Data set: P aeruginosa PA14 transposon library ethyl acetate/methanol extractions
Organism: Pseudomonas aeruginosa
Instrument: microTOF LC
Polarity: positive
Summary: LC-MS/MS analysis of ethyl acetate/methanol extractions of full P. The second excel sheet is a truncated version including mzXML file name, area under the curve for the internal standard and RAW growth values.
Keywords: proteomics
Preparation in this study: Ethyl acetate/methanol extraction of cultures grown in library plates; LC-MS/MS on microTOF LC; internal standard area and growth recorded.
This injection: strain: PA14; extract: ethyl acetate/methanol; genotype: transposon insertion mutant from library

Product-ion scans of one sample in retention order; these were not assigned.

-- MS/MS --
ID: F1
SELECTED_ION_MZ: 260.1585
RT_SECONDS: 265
1) 104.0480: 5
2) 130.0642: 5
3) 146.0573: 8
4) 147.0650: 16
5) 174.0551: 6
6) 175.0604: 100
7) 176.0677: 16
8) 186.0541: 27
9) 187.0615: 6
10) 188.0688: 22
11) 189.0706: 13
12) 258.1454: 15

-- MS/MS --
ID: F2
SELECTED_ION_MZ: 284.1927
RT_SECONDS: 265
1) 130.0610: 9
2) 158.0582: 28
3) 159.0672: 70
4) 160.0722: 22
5) 162.0550: 13
6) 166.0591: 6
7) 172.0735: 29
8) 173.0777: 11
9) 174.0543: 9
10) 175.0581: 19
11) 183.0675: 12
12) 184.0734: 55
13) 185.0779: 13
14) 186.0615: 21
15) 198.0904: 100
16) 199.1023: 6
17) 200.1005: 7
18) 202.0853: 12
19) 212.1056: 11
20) 226.1242: 13
21) 240.1360: 11
22) 268.1725: 6

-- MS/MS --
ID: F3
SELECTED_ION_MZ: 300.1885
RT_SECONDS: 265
1) 116.0457: 5
2) 117.0641: 6
3) 130.0677: 5
4) 134.9399: 5
5) 144.0402: 6
6) 158.0592: 17
7) 159.0682: 49
8) 160.0722: 19
9) 162.0571: 21
10) 172.0764: 39
11) 173.0745: 10
12) 174.0830: 6
13) 175.0606: 12
14) 184.0724: 10
15) 188.0724: 7
16) 198.0897: 18
17) 199.9447: 5
18) 200.0979: 6
19) 207.0643: 5
20) 210.0887: 6
21) 224.1037: 6
22) 298.2154: 100

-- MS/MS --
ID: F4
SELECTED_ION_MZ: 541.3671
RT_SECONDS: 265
1) 270.1837: 100
2) 271.1891: 28
3) 272.1988: 72
4) 273.2028: 13

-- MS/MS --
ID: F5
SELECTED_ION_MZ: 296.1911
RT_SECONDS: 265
1) 159.0623: 100
2) 160.0849: 19
3) 172.0752: 44
4) 174.0465: 25
5) 174.9812: 33
6) 175.1161: 29
7) 176.0621: 20
8) 183.0560: 31
9) 184.0761: 28
10) 186.0926: 27
11) 196.0878: 24
12) 198.0885: 22
13) 211.1012: 30
14) 212.1026: 20
15) 225.0207: 21
16) 226.0354: 35
17) 252.0126: 21

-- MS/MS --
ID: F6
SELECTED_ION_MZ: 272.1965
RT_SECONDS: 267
1) 159.0684: 100
2) 160.0707: 11
3) 172.0755: 55
4) 173.0798: 11
5) 184.0750: 49
6) 185.0811: 26
7) 186.0880: 11
8) 198.0896: 4
9) 270.1855: 59

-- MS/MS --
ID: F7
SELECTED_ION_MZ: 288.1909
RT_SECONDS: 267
1) 158.0578: 13
2) 159.0672: 100
3) 160.0690: 14
4) 162.0535: 33
5) 172.0748: 33
6) 173.0787: 7
7) 175.0613: 13
8) 184.0733: 4
9) 186.0894: 31
10) 187.0918: 4
11) 188.0695: 4
12) 198.0895: 6
13) 200.1041: 6
14) 214.1201: 5
15) 270.1832: 8
16) 286.1794: 17

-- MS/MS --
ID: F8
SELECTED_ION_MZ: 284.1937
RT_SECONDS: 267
1) 132.0413: 12
2) 146.0574: 10
3) 155.0683: 18
4) 156.0843: 16
5) 158.0582: 18
6) 159.0674: 100
7) 160.0728: 15
8) 162.0546: 36
9) 172.0741: 44
10) 174.0482: 20
11) 175.0592: 51
12) 176.0746: 14
13) 183.0631: 16
14) 184.0737: 90
15) 185.0826: 25
16) 186.0655: 12
17) 188.0671: 19
18) 198.0894: 99
19) 212.1064: 13
20) 226.1268: 13
21) 240.1360: 10
22) 268.1669: 23

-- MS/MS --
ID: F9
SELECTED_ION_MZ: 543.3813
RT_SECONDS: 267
1) 185.0807: 4
2) 270.1847: 25
3) 271.1880: 10
4) 272.1990: 100
5) 273.2053: 17

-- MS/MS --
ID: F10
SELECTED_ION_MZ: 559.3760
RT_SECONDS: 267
1) 270.1847: 36
2) 271.1884: 10
3) 272.2000: 100
4) 273.1997: 19
5) 286.1833: 5
6) 288.1942: 66
7) 289.1940: 12

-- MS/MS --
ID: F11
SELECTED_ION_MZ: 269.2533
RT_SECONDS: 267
1) 159.0669: 47
2) 168.0800: 10
3) 172.0749: 43
4) 184.0747: 100
5) 185.0822: 52
6) 186.0888: 18
7) 198.0900: 8

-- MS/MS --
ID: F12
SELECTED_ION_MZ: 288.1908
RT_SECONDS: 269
1) 158.0581: 14
2) 159.0673: 100
3) 160.0693: 10
4) 162.0538: 22
5) 172.0737: 28
6) 173.0799: 7
7) 175.0611: 21
8) 176.0661: 7
9) 184.0742: 5
10) 186.0878: 41
11) 187.0918: 6
12) 188.0704: 5
13) 198.0894: 5
14) 270.1831: 7
15) 286.1797: 15

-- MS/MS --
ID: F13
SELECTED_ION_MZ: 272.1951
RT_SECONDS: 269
1) 158.0600: 4
2) 159.0673: 90
3) 160.0709: 17
4) 168.0787: 8
5) 172.0735: 64
6) 173.0809: 13
7) 175.0624: 11
8) 184.0747: 70
9) 185.0806: 49
10) 186.0903: 12
11) 198.0883: 6
12) 270.1848: 100

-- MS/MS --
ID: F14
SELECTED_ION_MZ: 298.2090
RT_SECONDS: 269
1) 79.0537: 7
2) 145.0518: 9
3) 158.0640: 14
4) 159.0670: 100
5) 160.0719: 8
6) 170.0585: 7
7) 172.0748: 59
8) 173.0798: 56
9) 177.0531: 9
10) 183.0658: 18
11) 184.0735: 14
12) 186.0880: 8
13) 198.0834: 7
14) 200.1251: 8
15) 209.0872: 7
16) 210.0905: 12
17) 212.1120: 8
18) 224.1038: 7
19) 228.1313: 9
20) 254.1626: 7
21) 282.2762: 7
22) 296.1979: 30

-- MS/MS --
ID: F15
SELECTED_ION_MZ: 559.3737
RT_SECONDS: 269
1) 144.0555: 9
2) 159.0657: 6
3) 184.0849: 8
4) 185.0807: 6
5) 241.0147: 5
6) 269.2470: 7
7) 270.1825: 57
8) 271.1891: 11
9) 272.2019: 100
10) 273.2113: 20
11) 274.2064: 6
12) 286.1771: 6
13) 287.1808: 8
14) 288.1940: 97
15) 289.1943: 38
16) 290.1916: 6
17) 300.2010: 6
18) 322.8330: 8
19) 345.1614: 6
20) 427.4554: 8
21) 501.8960: 6
22) 536.8419: 5

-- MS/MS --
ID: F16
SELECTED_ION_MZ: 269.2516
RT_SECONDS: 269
1) 159.0668: 43
2) 168.0793: 7
3) 172.0756: 31
4) 173.0789: 5
5) 184.0743: 100
6) 185.0819: 45
7) 186.0868: 15
8) 198.0894: 11

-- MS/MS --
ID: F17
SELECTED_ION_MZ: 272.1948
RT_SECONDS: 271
1) 146.0598: 5
2) 158.0578: 5
3) 159.0670: 97
4) 160.0714: 17
5) 168.0824: 11
6) 172.0749: 75
7) 173.0774: 11
8) 175.0634: 9
9) 184.0748: 84
10) 185.0811: 59
11) 186.0873: 17
12) 198.0879: 7
13) 270.1840: 100

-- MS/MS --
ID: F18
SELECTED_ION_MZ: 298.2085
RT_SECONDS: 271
1) 118.0629: 9
2) 134.0604: 7
3) 144.0404: 9
4) 145.0443: 19
5) 158.0582: 10
6) 159.0664: 71
7) 160.0735: 19
8) 168.1357: 9
9) 172.0764: 100
10) 173.0761: 31
11) 174.0910: 11
12) 175.0569: 15
13) 184.0735: 24
14) 186.0824: 18
15) 189.0739: 11
16) 198.0890: 13
17) 200.1344: 7
18) 210.0967: 14
19) 212.1057: 13
20) 225.1071: 8
21) 256.1827: 7
22) 296.1994: 39

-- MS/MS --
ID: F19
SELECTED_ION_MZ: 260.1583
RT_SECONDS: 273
1) 146.0570: 10
2) 147.0661: 18
3) 148.0674: 8
4) 159.0705: 5
5) 174.0551: 9
6) 175.0618: 100
7) 176.0662: 13
8) 186.0562: 13
9) 187.0508: 4
10) 188.0666: 24
11) 189.0736: 10
12) 203.0938: 4
13) 258.1525: 11

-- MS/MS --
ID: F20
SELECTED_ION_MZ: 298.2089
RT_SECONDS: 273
1) 81.0669: 5
2) 112.9901: 5
3) 143.0018: 5
4) 145.0519: 6
5) 155.0842: 6
6) 158.0632: 6
7) 159.0664: 100
8) 160.0716: 16
9) 172.0744: 86
10) 173.0802: 18
11) 184.0742: 8
12) 185.0781: 8
13) 186.0969: 6
14) 197.0980: 6
15) 198.0873: 10
16) 199.0955: 5
17) 212.1029: 5
18) 214.1314: 5
19) 222.1331: 5
20) 226.1123: 5
21) 252.0535: 5
22) 296.1991: 15

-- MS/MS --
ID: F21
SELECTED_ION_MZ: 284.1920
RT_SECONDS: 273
1) 130.0684: 7
2) 146.0549: 27
3) 147.0645: 9
4) 158.0580: 11
5) 159.0654: 37
6) 168.1026: 7
7) 172.0746: 6
8) 174.0594: 15
9) 175.0621: 65
10) 176.0672: 10
11) 184.0770: 23
12) 185.0861: 6
13) 186.0541: 100
14) 188.0702: 19
15) 189.0125: 7
16) 192.0656: 7
17) 198.0843: 10
18) 200.0673: 7
19) 200.9557: 7
20) 202.0783: 7
21) 260.9242: 7
22) 277.1912: 7

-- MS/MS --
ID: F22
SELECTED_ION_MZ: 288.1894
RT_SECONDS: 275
1) 130.0627: 10
2) 146.0597: 22
3) 147.0663: 12
4) 158.0611: 8
5) 159.0668: 67
6) 160.0696: 10
7) 162.0559: 18
8) 172.0741: 25
9) 173.0811: 5
10) 174.0527: 8
11) 175.0618: 100
12) 176.0663: 13
13) 184.0736: 5
14) 186.0653: 15
15) 188.0688: 27
16) 189.0773: 7
17) 198.0906: 6
18) 202.0851: 4
19) 270.1874: 7
20) 286.1806: 59

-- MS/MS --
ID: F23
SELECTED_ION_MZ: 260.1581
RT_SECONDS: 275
1) 103.0492: 2
2) 130.0683: 2
3) 146.0579: 5
4) 147.0661: 8
5) 158.0591: 4
6) 159.0646: 3
7) 162.0507: 5
8) 175.0621: 48
9) 176.0665: 9
10) 186.0515: 16
11) 187.0458: 3
12) 188.0675: 15
13) 189.0739: 3
14) 219.1789: 2
15) 258.1469: 5
16) 260.1619: 100

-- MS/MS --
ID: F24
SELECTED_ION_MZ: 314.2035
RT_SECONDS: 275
1) 147.0624: 10
2) 158.0565: 15
3) 159.0664: 66
4) 160.0726: 14
5) 162.0538: 16
6) 172.0760: 49
7) 176.0656: 16
8) 184.0767: 44
9) 185.0814: 23
10) 187.0894: 8
11) 188.0672: 18
12) 196.0790: 11
13) 197.0767: 15
14) 198.0894: 13
15) 202.0867: 11
16) 210.0859: 15
17) 230.1111: 8
18) 238.1143: 10
19) 294.1795: 8
20) 297.2000: 8
21) 312.1900: 12
22) 314.2080: 100

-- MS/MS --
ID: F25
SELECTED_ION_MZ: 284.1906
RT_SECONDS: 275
1) 132.0707: 7
2) 146.0573: 28
3) 147.0677: 13
4) 158.0586: 6
5) 159.0662: 16
6) 162.0535: 7
7) 168.0778: 7
8) 172.0736: 11
9) 173.0788: 7
10) 174.0542: 18
11) 175.0606: 94
12) 176.0659: 17
13) 184.0724: 22
14) 185.0885: 22
15) 186.0535: 100
16) 188.0676: 32
17) 189.0737: 12
18) 198.0909: 14
19) 200.0707: 10
20) 201.0772: 8
21) 202.0889: 8
22) 226.1218: 7

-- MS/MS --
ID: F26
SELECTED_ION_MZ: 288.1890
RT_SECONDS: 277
1) 146.0612: 18
2) 147.0650: 14
3) 158.0567: 5
4) 159.0673: 30
5) 160.0692: 4
6) 162.0541: 11
7) 172.0752: 13
8) 174.0532: 9
9) 175.0623: 100
10) 176.0648: 19
11) 184.0762: 5
12) 186.0563: 34
13) 188.0701: 37
14) 189.0739: 8
15) 202.0844: 4
16) 270.1812: 5
17) 286.1790: 59

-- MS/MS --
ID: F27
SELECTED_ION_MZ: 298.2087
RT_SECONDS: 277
1) 145.0499: 4
2) 158.0586: 4
3) 159.0676: 76
4) 160.0710: 10
5) 172.0745: 100
6) 173.0813: 33
7) 184.0764: 16
8) 185.0807: 5
9) 186.0854: 9
10) 196.0723: 5
11) 198.0912: 9
12) 210.0914: 6
13) 211.0983: 5
14) 296.2003: 22

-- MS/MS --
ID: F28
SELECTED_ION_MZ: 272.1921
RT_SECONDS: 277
1) 130.0618: 5
2) 146.0593: 5
3) 146.1747: 5
4) 159.0661: 76
5) 160.0720: 15
6) 168.0795: 11
7) 171.0825: 4
8) 172.0744: 35
9) 172.9551: 8
10) 173.0765: 6
11) 175.0622: 15
12) 176.0615: 7
13) 184.0736: 64
14) 185.0809: 49
15) 186.0592: 17
16) 187.0975: 4
17) 188.0677: 13
18) 189.0912: 6
19) 199.0960: 5
20) 202.0775: 7
21) 228.1391: 5
22) 270.1860: 100

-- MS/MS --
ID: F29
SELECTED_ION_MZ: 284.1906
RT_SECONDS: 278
1) 130.0715: 6
2) 146.0620: 11
3) 147.0642: 27
4) 159.0652: 19
5) 168.0777: 8
6) 171.0658: 7
7) 172.0718: 15
8) 174.0532: 24
9) 175.0612: 100
10) 176.0653: 10
11) 184.0726: 18
12) 185.0759: 6
13) 186.0534: 90
14) 188.0690: 22
15) 189.0640: 10
16) 198.0898: 8
17) 200.0717: 13
18) 201.0856: 6
19) 202.0874: 13
20) 215.0930: 5
21) 226.1217: 5
22) 228.1006: 7

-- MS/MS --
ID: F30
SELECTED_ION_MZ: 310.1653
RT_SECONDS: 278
1) 144.0479: 4
2) 153.0429: 4
3) 159.0661: 18
4) 162.0506: 11
5) 172.0760: 14
6) 183.0602: 10
7) 184.0735: 100
8) 185.0802: 27
9) 188.0739: 4
10) 193.9604: 6
11) 196.0718: 25
12) 198.0834: 7
13) 200.0620: 6
14) 216.0195: 4
15) 223.0935: 4
16) 224.1038: 4
17) 282.1906: 9

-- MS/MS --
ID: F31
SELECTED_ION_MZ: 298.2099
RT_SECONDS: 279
1) 158.0605: 6
2) 159.0671: 63
3) 160.0713: 9
4) 172.0755: 100
5) 173.0812: 26
6) 183.0672: 7
7) 184.0738: 6
8) 185.0803: 5
9) 186.0894: 5
10) 210.0930: 4
11) 296.1995: 16

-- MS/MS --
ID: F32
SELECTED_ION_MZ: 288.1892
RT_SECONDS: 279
1) 130.0612: 5
2) 146.0597: 17
3) 147.0669: 16
4) 159.0662: 22
5) 162.0539: 5
6) 172.0756: 8
7) 174.0539: 10
8) 175.0619: 100
9) 176.0661: 25
10) 186.0580: 23
11) 187.0574: 7
12) 188.0700: 42
13) 189.0783: 7
14) 201.0797: 4
15) 202.0874: 6
16) 230.1174: 4
17) 286.1828: 71

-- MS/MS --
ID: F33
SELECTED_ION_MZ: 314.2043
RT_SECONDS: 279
1) 132.0441: 7
2) 146.0585: 8
3) 158.0600: 26
4) 159.0673: 100
5) 160.0710: 31
6) 162.0519: 16
7) 172.0751: 66
8) 174.0531: 18
9) 175.0622: 20
10) 176.0700: 19
11) 183.0685: 20
12) 184.0754: 64
13) 185.0795: 21
14) 186.0855: 25
15) 188.0686: 14
16) 198.0887: 19
17) 202.0894: 9
18) 210.0908: 11
19) 212.1068: 9
20) 216.1028: 18
21) 226.1221: 10
22) 296.1981: 12

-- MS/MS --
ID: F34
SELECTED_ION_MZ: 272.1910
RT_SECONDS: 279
1) 119.9508: 7
2) 131.0663: 7
3) 146.0566: 9
4) 147.0703: 9
5) 158.0593: 8
6) 159.0675: 100
7) 160.0717: 27
8) 162.0428: 7
9) 168.0780: 22
10) 169.0793: 17
11) 172.0773: 64
12) 173.0806: 7
13) 174.0533: 7
14) 175.0642: 39
15) 184.0757: 40
16) 185.0787: 53
17) 186.0553: 42
18) 188.0643: 12
19) 198.0837: 9
20) 200.0676: 9
21) 210.0933: 7
22) 270.1856: 86

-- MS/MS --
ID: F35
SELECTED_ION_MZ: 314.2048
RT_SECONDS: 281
1) 146.0587: 8
2) 158.0583: 32
3) 159.0675: 100
4) 160.0730: 24
5) 162.0538: 26
6) 172.0754: 73
7) 173.0793: 12
8) 175.0610: 18
9) 176.0668: 14
10) 183.0680: 14
11) 184.0737: 27
12) 185.0800: 7
13) 186.0884: 16
14) 188.0700: 17
15) 196.0748: 7
16) 198.0868: 14
17) 200.1008: 8
18) 202.0840: 7
19) 210.0932: 8
20) 212.1049: 10
21) 216.1014: 8
22) 296.2002: 18

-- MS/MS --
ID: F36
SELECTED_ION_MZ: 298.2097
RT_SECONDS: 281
1) 158.0570: 5
2) 159.0665: 76
3) 160.0717: 8
4) 172.0750: 100
5) 173.0793: 29
6) 183.0636: 5
7) 184.0734: 12
8) 185.0832: 4
9) 186.0895: 7
10) 196.0750: 4
11) 198.0901: 4
12) 199.0918: 5
13) 210.0909: 5
14) 296.1993: 25

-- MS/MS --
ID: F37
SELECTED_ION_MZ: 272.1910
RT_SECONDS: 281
1) 102.0427: 10
2) 146.0597: 12
3) 147.0654: 6
4) 159.0684: 91
5) 160.0694: 9
6) 168.0783: 16
7) 170.0675: 9
8) 172.0737: 32
9) 173.0815: 12
10) 175.0609: 36
11) 183.0923: 6
12) 184.0738: 61
13) 185.0777: 14
14) 186.0656: 22
15) 187.0576: 7
16) 189.0686: 6
17) 198.0842: 11
18) 200.0717: 7
19) 201.0828: 8
20) 211.0095: 6
21) 247.9924: 7
22) 270.1843: 100

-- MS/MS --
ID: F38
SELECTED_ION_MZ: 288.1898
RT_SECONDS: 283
1) 146.0604: 15
2) 147.0668: 15
3) 159.0649: 9
4) 174.0536: 6
5) 175.0621: 100
6) 176.0661: 16
7) 186.0555: 26
8) 188.0703: 32
9) 189.0750: 9
10) 200.0744: 4
11) 202.0852: 10
12) 286.1861: 31

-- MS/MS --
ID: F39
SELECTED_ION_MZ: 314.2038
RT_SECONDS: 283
1) 130.0558: 16
2) 146.0654: 19
3) 158.0585: 44
4) 159.0670: 94
5) 160.0709: 55
6) 162.0522: 18
7) 172.0735: 100
8) 173.0777: 27
9) 174.0502: 14
10) 175.0672: 40
11) 183.0636: 14
12) 184.0743: 26
13) 185.0789: 18
14) 186.0882: 15
15) 188.0707: 47
16) 196.0779: 21
17) 198.0933: 47
18) 202.0816: 15
19) 212.1049: 18
20) 225.0406: 13
21) 230.1113: 18
22) 312.2185: 13

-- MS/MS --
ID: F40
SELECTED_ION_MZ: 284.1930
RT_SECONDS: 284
1) 146.0597: 17
2) 147.0705: 7
3) 159.0705: 8
4) 168.0782: 5
5) 172.0781: 12
6) 173.0783: 4
7) 174.0503: 14
8) 175.0626: 41
9) 184.0717: 12
10) 185.0796: 6
11) 186.0553: 100
12) 187.0583: 5
13) 188.0714: 29
14) 189.0803: 5
15) 198.0876: 9
16) 200.0691: 4
17) 201.0768: 10
18) 202.0830: 8
19) 212.0614: 5
20) 214.1156: 4

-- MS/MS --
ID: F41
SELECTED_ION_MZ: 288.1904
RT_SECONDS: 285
1) 146.0588: 12
2) 147.0674: 14
3) 175.0630: 100
4) 176.0666: 14
5) 186.0533: 13
6) 188.0697: 29
7) 189.0754: 10
8) 286.1809: 18

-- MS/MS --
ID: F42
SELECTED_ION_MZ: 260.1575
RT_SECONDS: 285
1) 79.0484: 5
2) 118.0654: 7
3) 133.0516: 10
4) 144.0790: 9
5) 146.0605: 36
6) 147.0670: 25
7) 159.0690: 19
8) 162.0513: 6
9) 174.9790: 5
10) 175.0602: 100
11) 176.0600: 15
12) 182.0932: 7
13) 186.0545: 27
14) 187.0552: 9
15) 188.0712: 13
16) 189.0797: 7
17) 202.0693: 8
18) 204.8879: 7
19) 258.1490: 23

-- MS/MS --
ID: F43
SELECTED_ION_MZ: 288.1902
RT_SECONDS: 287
1) 146.0587: 10
2) 147.0672: 14
3) 174.0550: 4
4) 175.0634: 100
5) 176.0665: 14
6) 186.0544: 29
7) 187.0575: 4
8) 188.0694: 28
9) 189.0757: 7
10) 286.1810: 40

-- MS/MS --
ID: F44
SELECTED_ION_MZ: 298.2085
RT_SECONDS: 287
1) 112.9497: 6
2) 145.0471: 10
3) 147.0705: 7
4) 158.0567: 8
5) 159.0675: 80
6) 160.0706: 27
7) 172.0737: 100
8) 173.0804: 58
9) 175.0604: 19
10) 176.0659: 6
11) 184.0763: 42
12) 185.0824: 33
13) 186.0847: 26
14) 196.0726: 6
15) 198.0891: 23
16) 199.0918: 9
17) 200.1112: 11
18) 210.0923: 21
19) 212.1126: 12
20) 214.0812: 7
21) 224.1096: 6
22) 296.2003: 47

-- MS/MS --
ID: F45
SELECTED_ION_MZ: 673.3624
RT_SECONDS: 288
1) 83.0532: 10
2) 85.0281: 9
3) 205.0794: 10
4) 211.1339: 15
5) 227.1396: 14
6) 245.0998: 10
7) 269.1223: 11
8) 287.1709: 11
9) 315.1082: 66
10) 316.1122: 19
11) 331.1212: 14
12) 333.1113: 21
13) 345.1625: 12
14) 381.2621: 100
15) 382.2614: 21
16) 409.1541: 10
17) 483.7994: 16
18) 494.2584: 11
19) 503.2505: 31
20) 527.3250: 24
21) 528.3226: 12
22) 537.2128: 10

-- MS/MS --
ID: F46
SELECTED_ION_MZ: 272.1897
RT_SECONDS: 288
1) 130.0687: 14
2) 146.0596: 11
3) 147.0705: 10
4) 148.0694: 11
5) 158.0595: 14
6) 159.0675: 85
7) 160.0693: 39
8) 163.9554: 13
9) 168.0813: 12
10) 172.0747: 12
11) 173.0849: 13
12) 175.0585: 69
13) 184.0771: 27
14) 185.0837: 30
15) 186.0756: 44
16) 188.0676: 9
17) 189.0742: 9
18) 198.0914: 12
19) 199.0901: 14
20) 219.1134: 10
21) 268.1716: 9
22) 270.1857: 100

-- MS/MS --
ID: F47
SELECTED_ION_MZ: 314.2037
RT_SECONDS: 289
1) 146.0587: 28
2) 158.0608: 13
3) 159.0654: 100
4) 160.0722: 34
5) 162.0525: 52
6) 172.0707: 55
7) 173.0827: 16
8) 174.0533: 19
9) 175.0596: 62
10) 177.0643: 15
11) 184.0755: 87
12) 185.0766: 28
13) 186.0827: 20
14) 188.0694: 53
15) 189.0674: 13
16) 198.0901: 98
17) 199.0952: 26
18) 212.1044: 41
19) 216.1019: 28
20) 240.1383: 14
21) 296.1992: 13
22) 312.2281: 37

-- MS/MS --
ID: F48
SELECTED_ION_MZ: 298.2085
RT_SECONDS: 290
1) 129.0309: 9
2) 132.0707: 10
3) 145.0532: 10
4) 146.0669: 13
5) 158.0548: 9
6) 159.0678: 100
7) 160.0743: 35
8) 170.9908: 9
9) 172.0742: 89
10) 173.0843: 12
11) 176.0731: 9
12) 183.0623: 12
13) 184.0748: 49
14) 185.0796: 30
15) 186.0862: 20
16) 196.0711: 16
17) 197.0773: 10
18) 198.0867: 21
19) 210.0872: 31
20) 211.0975: 12
21) 281.7090: 9
22) 296.1972: 59

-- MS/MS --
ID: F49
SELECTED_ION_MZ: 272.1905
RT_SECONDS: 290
1) 129.0599: 14
2) 147.0624: 16
3) 159.0681: 73
4) 160.0688: 21
5) 168.0819: 13
6) 172.0691: 67
7) 175.0656: 36
8) 184.0805: 57
9) 185.0797: 36
10) 186.0562: 31
11) 188.0706: 69
12) 198.0890: 15
13) 200.0711: 12
14) 212.0842: 17
15) 247.0890: 20
16) 268.9752: 11
17) 270.1830: 100

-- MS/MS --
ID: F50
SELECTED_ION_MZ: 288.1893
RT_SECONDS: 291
1) 146.0587: 15
2) 147.0658: 11
3) 174.0544: 7
4) 175.0620: 64
5) 176.0667: 9
6) 186.0544: 77
7) 187.0567: 12
8) 188.0686: 26
9) 189.0752: 7
10) 200.0708: 4
11) 202.0856: 8
12) 286.1807: 100

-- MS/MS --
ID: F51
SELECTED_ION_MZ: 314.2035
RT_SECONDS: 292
1) 146.0565: 26
2) 156.0754: 16
3) 159.0677: 100
4) 160.0722: 38
5) 162.0590: 27
6) 167.0714: 20
7) 172.0763: 77
8) 174.0508: 19
9) 175.0616: 77
10) 176.0656: 22
11) 184.0780: 37
12) 186.0653: 17
13) 188.0701: 50
14) 189.0735: 35
15) 198.0878: 55
16) 199.0891: 20
17) 202.0809: 25
18) 211.0925: 15
19) 212.1038: 20
20) 226.1161: 15
21) 240.1364: 26
22) 312.2331: 23

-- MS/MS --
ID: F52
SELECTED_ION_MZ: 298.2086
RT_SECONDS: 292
1) 106.0669: 7
2) 144.0788: 9
3) 154.0701: 7
4) 158.0594: 11
5) 159.0671: 100
6) 160.0700: 17
7) 167.0714: 6
8) 168.0863: 8
9) 171.0995: 7
10) 172.0751: 100
11) 173.0749: 12
12) 176.0683: 10
13) 184.0742: 62
14) 185.0800: 53
15) 186.0871: 35
16) 186.2189: 8
17) 188.1004: 7
18) 197.1967: 7
19) 198.0893: 7
20) 210.0900: 6
21) 262.1410: 8
22) 296.1990: 31

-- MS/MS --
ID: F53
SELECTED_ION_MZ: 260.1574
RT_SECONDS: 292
1) 105.0323: 9
2) 133.0514: 12
3) 146.0574: 24
4) 147.0658: 28
5) 148.0693: 14
6) 159.0679: 21
7) 172.0681: 19
8) 175.0639: 100
9) 176.0657: 50
10) 186.0502: 31
11) 187.0528: 19
12) 188.0662: 94
13) 189.0741: 19
14) 209.0600: 10
15) 258.1452: 20

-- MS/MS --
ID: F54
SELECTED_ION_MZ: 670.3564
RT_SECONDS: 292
1) 85.0327: 11
2) 153.1266: 20
3) 171.0614: 11
4) 171.1329: 17
5) 182.9886: 10
6) 211.1295: 17
7) 245.1096: 14
8) 261.0070: 14
9) 315.1095: 43
10) 329.1318: 13
11) 333.1121: 14
12) 341.2771: 15
13) 343.6717: 10
14) 354.1731: 14
15) 357.1870: 12
16) 381.2613: 100
17) 382.2666: 15
18) 391.1633: 13
19) 503.2403: 20
20) 504.2418: 14
21) 527.3135: 30
22) 537.2182: 13

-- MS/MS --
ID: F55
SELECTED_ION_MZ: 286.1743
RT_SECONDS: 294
1) 146.0592: 10
2) 147.0655: 5
3) 174.0539: 7
4) 175.0619: 40
5) 176.0669: 5
6) 186.0535: 100
7) 187.0571: 9
8) 188.0690: 18
9) 189.0748: 5
10) 200.0692: 6
11) 202.0863: 11

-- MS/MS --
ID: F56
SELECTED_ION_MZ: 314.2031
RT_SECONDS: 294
1) 146.0571: 24
2) 158.0590: 16
3) 159.0665: 100
4) 160.0673: 32
5) 161.0784: 9
6) 162.0484: 13
7) 172.0708: 43
8) 173.0767: 15
9) 174.0508: 22
10) 175.0631: 83
11) 176.0614: 17
12) 184.0755: 26
13) 186.0869: 37
14) 188.0693: 37
15) 189.0751: 18
16) 198.0924: 35
17) 226.1164: 17
18) 228.0977: 18
19) 240.1312: 13
20) 263.1114: 12
21) 298.2084: 12
22) 312.2264: 93

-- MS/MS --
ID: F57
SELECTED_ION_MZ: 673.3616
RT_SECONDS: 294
1) 153.0587: 9
2) 153.1245: 12
3) 169.0459: 7
4) 171.0658: 9
5) 211.1231: 17
6) 212.1294: 8
7) 227.1004: 9
8) 263.0377: 12
9) 264.0427: 8
10) 271.1224: 7
11) 315.1047: 68
12) 333.1154: 12
13) 381.2594: 100
14) 382.2594: 10
15) 391.1544: 11
16) 409.1725: 17
17) 503.2479: 32
18) 504.2523: 10
19) 527.3198: 32
20) 528.3170: 17
21) 537.2134: 13
22) 561.2885: 18

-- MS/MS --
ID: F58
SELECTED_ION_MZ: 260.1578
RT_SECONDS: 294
1) 118.0593: 9
2) 146.0669: 11
3) 147.0646: 19
4) 148.0611: 14
5) 159.0593: 24
6) 162.0587: 10
7) 175.0638: 100
8) 176.0764: 12
9) 186.0668: 7
10) 187.0544: 9
11) 188.0664: 52
12) 189.0736: 14
13) 252.9445: 11
14) 258.1418: 24

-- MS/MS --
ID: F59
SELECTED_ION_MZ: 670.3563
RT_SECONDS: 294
1) 71.0502: 13
2) 153.1248: 18
3) 171.0622: 10
4) 171.1391: 23
5) 185.0102: 15
6) 211.1265: 41
7) 239.0934: 13
8) 245.0363: 10
9) 245.1090: 12
10) 287.1135: 17
11) 315.1024: 100
12) 316.1119: 10
13) 331.1503: 12
14) 357.1889: 21
15) 381.2604: 71
16) 391.1654: 13
17) 409.1733: 22
18) 433.1740: 11
19) 503.2441: 24
20) 527.3201: 28
21) 537.2143: 17
22) 555.2283: 16

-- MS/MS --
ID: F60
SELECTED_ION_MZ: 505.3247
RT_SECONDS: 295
1) 97.0694: 7
2) 107.0904: 11
3) 108.0915: 7
4) 109.1011: 14
5) 111.1143: 13
6) 126.1295: 9
7) 135.1103: 8
8) 153.1280: 100
9) 154.1317: 17
10) 171.1397: 47
11) 235.1628: 8
12) 253.8984: 10
13) 262.0888: 6
14) 269.2156: 7
15) 322.3407: 7
16) 349.0650: 5
17) 380.2962: 7
18) 395.1815: 8
19) 408.1348: 7
20) 505.3289: 7
